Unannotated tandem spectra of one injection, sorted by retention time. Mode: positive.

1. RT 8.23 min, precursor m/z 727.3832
181.0258: 23 | 313.1190: 66 | 314.2093: 23 | 336.1691: 21 | 369.1826: 378 | 486.3111: 22 | 557.2063: 200 | 558.2078: 26 | 581.2197: 27 | 586.9274: 22 | 613.2695: 785 | 614.2728: 49 | 634.8865: 20 | 669.3312: 999 | 670.3344: 117 | 727.3896: 80

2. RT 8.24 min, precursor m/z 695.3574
227.1924: 332 | 410.4384: 322 | 449.5138: 335 | 545.2862: 354 | 552.9855: 298 | 572.5762: 330 | 600.5042: 704 | 610.2728: 973 | 613.2396: 999 | 634.7354: 315 | 635.5384: 987 | 636.9349: 966 | 637.6317: 914 | 645.7245: 352 | 659.6909: 817 | 676.6088: 440 | 677.5614: 772 | 678.5685: 771

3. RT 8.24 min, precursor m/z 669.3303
181.0263: 178 | 189.0314: 33 | 227.0470: 32 | 245.0940: 75 | 283.1098: 123 | 313.1205: 306 | 314.1238: 21 | 339.1723: 33 | 353.1878: 28 | 369.1828: 999 | 370.1862: 95 | 383.1988: 36 | 501.1443: 40 | 557.2070: 549 | 558.2096: 71 | 613.2700: 964 | 614.2739: 152 | 669.3326: 427

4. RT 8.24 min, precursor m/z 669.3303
369.2278: 108 | 557.2540: 111 | 613.3037: 999

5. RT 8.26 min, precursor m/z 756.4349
181.0262: 35 | 245.0936: 24 | 283.1095: 33 | 313.1203: 87 | 369.1826: 498 | 557.2066: 279 | 613.2695: 997 | 669.3320: 999

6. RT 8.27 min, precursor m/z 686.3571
189.0294: 111 | 216.9907: 51 | 226.0637: 94 | 230.0937: 297 | 241.0635: 127 | 245.0938: 217 | 342.9286: 47 | 369.1813: 86 | 386.2090: 999 | 389.3671: 50 | 401.2085: 744 | 451.6786: 48 | 501.1228: 55 | 511.9232: 50 | 525.1484: 52 | 613.2575: 94 | 626.9833: 45 | 669.3263: 139

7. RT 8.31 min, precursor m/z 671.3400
181.0264: 208 | 182.0297: 52 | 245.0939: 69 | 283.1097: 97 | 284.1133: 79 | 313.1204: 229 | 314.1234: 203 | 315.1259: 88 | 369.1827: 527 | 370.1862: 809 | 371.1889: 473 | 557.2068: 93 | 558.2102: 392 | 559.2133: 470 | 613.2698: 62 | 614.2724: 614 | 615.2757: 999 | 671.3363: 548

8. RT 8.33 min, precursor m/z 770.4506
441.3063: 23 | 483.2563: 21 | 637.4589: 22 | 646.7780: 26 | 669.2786: 999 | 670.2880: 40 | 672.4374: 22 | 682.7971: 20 | 685.3299: 50 | 686.3015: 22 | 688.3925: 56 | 709.9133: 51 | 711.3840: 23 | 712.5840: 33 | 726.2002: 21 | 752.4341: 39 | 753.4751: 31 | 754.3263: 44

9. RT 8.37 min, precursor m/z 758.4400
124.9002: 25 | 184.0733: 508 | 314.1251: 66 | 369.1840: 160 | 370.1866: 308 | 371.1897: 144 | 392.3777: 25 | 557.1898: 32 | 558.2108: 145 | 559.2126: 184 | 591.0970: 32 | 613.2731: 52 | 614.2722: 422 | 615.2756: 808 | 670.3353: 267 | 671.3387: 999 | 672.1336: 28 | 728.9434: 26

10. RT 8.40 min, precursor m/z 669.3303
181.0261: 173 | 189.0311: 25 | 227.0466: 28 | 245.0935: 76 | 283.1095: 121 | 313.1201: 294 | 339.1717: 28 | 353.1877: 32 | 369.1824: 999 | 383.1974: 33 | 501.1436: 32 | 557.2064: 543 | 613.2692: 963 | 669.3317: 455

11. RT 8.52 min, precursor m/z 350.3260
143.0768: 54 | 144.1694: 63 | 171.1147: 999 | 218.1997: 800 | 238.0665: 25 | 248.1968: 21 | 266.0286: 26 | 280.3321: 33 | 291.0919: 57 | 315.2030: 33 | 320.2869: 34 | 332.2330: 125 | 333.3495: 470 | 334.0460: 25

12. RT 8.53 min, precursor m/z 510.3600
105.1192: 21 | 184.0703: 239 | 279.1352: 116 | 297.1795: 111 | 475.3046: 203 | 492.3779: 999 | 493.3953: 91

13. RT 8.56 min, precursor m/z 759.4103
189.0316: 29 | 241.0622: 99 | 245.0937: 179 | 301.1564: 36 | 371.1966: 30 | 401.2085: 999 | 645.2994: 23 | 701.3588: 112

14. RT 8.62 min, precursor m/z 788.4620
184.0734: 27 | 189.0315: 52 | 241.0626: 119 | 245.0938: 193 | 301.1570: 32 | 371.1987: 35 | 401.2088: 999 | 701.3580: 92

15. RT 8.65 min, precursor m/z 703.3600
101.0594: 23 | 189.0313: 221 | 190.0347: 75 | 241.0626: 260 | 242.0660: 172 | 243.0677: 63 | 245.0938: 462 | 246.0974: 282 | 247.0991: 107 | 301.1561: 36 | 302.1591: 29 | 345.1475: 20 | 372.2018: 22 | 401.2087: 637 | 402.2123: 999 | 403.2148: 684

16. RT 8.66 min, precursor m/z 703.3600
188.9752: 28 | 241.0125: 26 | 245.0307: 42 | 246.1310: 23 | 371.1490: 21 | 372.2377: 28 | 401.2325: 686 | 402.1746: 999 | 403.1406: 459 | 646.3227: 53 | 647.3649: 50

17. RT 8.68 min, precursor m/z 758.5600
283.2494: 293 | 415.3444: 20 | 701.4161: 999 | 741.5297: 582

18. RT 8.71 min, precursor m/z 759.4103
91.9263: 55 | 118.0840: 64 | 133.0854: 118 | 138.0595: 61 | 152.1661: 64 | 241.0633: 112 | 245.0937: 281 | 246.0989: 123 | 266.2022: 61 | 283.2627: 585 | 284.2662: 391 | 285.2687: 147 | 401.2082: 999 | 402.2121: 984 | 429.8055: 69 | 579.0802: 55 | 658.5115: 58 | 702.3640: 231

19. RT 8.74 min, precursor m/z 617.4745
319.2069: 10 | 335.2891: 9 | 337.2186: 210 | 338.2373: 13 | 339.2236: 280 | 546.8563: 7 | 557.3507: 9 | 577.1845: 9 | 577.9285: 8 | 599.5218: 32 | 600.4668: 9 | 617.4827: 999

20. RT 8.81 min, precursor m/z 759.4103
119.9372: 23 | 133.0862: 99 | 138.9793: 27 | 162.1697: 26 | 166.1428: 24 | 184.0733: 246 | 206.0982: 23 | 241.0622: 121 | 245.0940: 165 | 283.2630: 899 | 284.2667: 259 | 396.7732: 25 | 401.2088: 999 | 552.8811: 23 | 572.7081: 26 | 677.4016: 31 | 693.3424: 30 | 701.3537: 139

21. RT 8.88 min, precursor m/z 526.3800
104.1068: 46 | 184.0733: 999 | 185.0770: 385 | 186.0778: 276 | 508.3672: 50 | 526.3840: 41

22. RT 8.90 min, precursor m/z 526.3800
184.0119: 583 | 185.0195: 251 | 186.0179: 207 | 327.1689: 25 | 506.4310: 30 | 508.3542: 999 | 509.4148: 100 | 526.3849: 76

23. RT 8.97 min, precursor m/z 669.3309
181.0262: 188 | 189.0315: 30 | 227.0469: 34 | 245.0938: 78 | 283.1095: 122 | 313.1202: 326 | 339.1721: 26 | 353.1878: 25 | 369.1826: 999 | 383.1978: 31 | 501.1423: 38 | 557.2067: 541 | 613.2696: 919 | 669.3322: 383

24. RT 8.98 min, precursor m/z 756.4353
181.0264: 51 | 245.0937: 33 | 283.1098: 61 | 313.1204: 187 | 339.1726: 22 | 369.1827: 479 | 501.1422: 26 | 557.2069: 432 | 613.2697: 999 | 669.3322: 636

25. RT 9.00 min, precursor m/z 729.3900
487.2770: 58 | 537.9293: 48 | 546.4014: 62 | 591.6965: 68 | 611.0640: 241 | 613.3425: 58 | 614.3287: 90 | 637.1346: 186 | 641.5360: 76 | 644.4585: 160 | 646.7318: 95 | 647.4556: 121 | 651.2913: 122 | 669.4653: 127 | 670.3815: 999 | 671.4783: 221 | 697.4326: 93 | 711.4952: 228

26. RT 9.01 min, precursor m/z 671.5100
133.0860: 124 | 134.0894: 26 | 177.1124: 33 | 181.0259: 34 | 283.2634: 954 | 284.2668: 999 | 313.1206: 42 | 314.1236: 54 | 315.1258: 31 | 369.1827: 150 | 370.1866: 243 | 371.1890: 215 | 558.2096: 104 | 559.2131: 229 | 614.2723: 160 | 615.2759: 784

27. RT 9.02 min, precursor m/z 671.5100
283.2140: 214 | 284.2270: 224 | 369.1891: 21 | 370.1543: 39 | 371.2685: 35 | 416.3510: 22 | 558.2432: 29 | 559.2005: 58 | 613.4061: 23 | 614.3923: 240 | 615.2868: 985 | 616.2514: 64 | 653.5447: 64 | 654.4864: 999

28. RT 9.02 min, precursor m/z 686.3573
110.0940: 293 | 128.9538: 933 | 133.0860: 602 | 134.1022: 262 | 145.8118: 252 | 178.0208: 273 | 184.0741: 549 | 267.0270: 278 | 283.9265: 279 | 317.7706: 245 | 343.2218: 999 | 384.1884: 279 | 488.2346: 258 | 505.2348: 264 | 512.3586: 269 | 582.2782: 279 | 610.6014: 246 | 678.0949: 245

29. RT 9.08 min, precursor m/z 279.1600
123.1481: 38 | 137.0456: 50 | 148.9704: 237 | 165.1638: 24 | 179.1983: 22 | 195.1663: 47 | 203.9163: 45 | 205.0872: 999 | 209.1406: 45 | 223.1215: 34 | 243.1981: 77 | 261.2010: 280

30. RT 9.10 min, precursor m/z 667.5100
102.0615: 176 | 104.1073: 455 | 128.9520: 222 | 164.9208: 420 | 181.8914: 186 | 225.0935: 196 | 229.2190: 191 | 259.0536: 181 | 311.2924: 236 | 333.0302: 193 | 355.8011: 235 | 356.3940: 184 | 379.9892: 186 | 465.8332: 208 | 488.2804: 797 | 547.3532: 999 | 583.1830: 245 | 598.8225: 234

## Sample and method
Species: Homo sapiens
MS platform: LTQ Velos ETD
Sample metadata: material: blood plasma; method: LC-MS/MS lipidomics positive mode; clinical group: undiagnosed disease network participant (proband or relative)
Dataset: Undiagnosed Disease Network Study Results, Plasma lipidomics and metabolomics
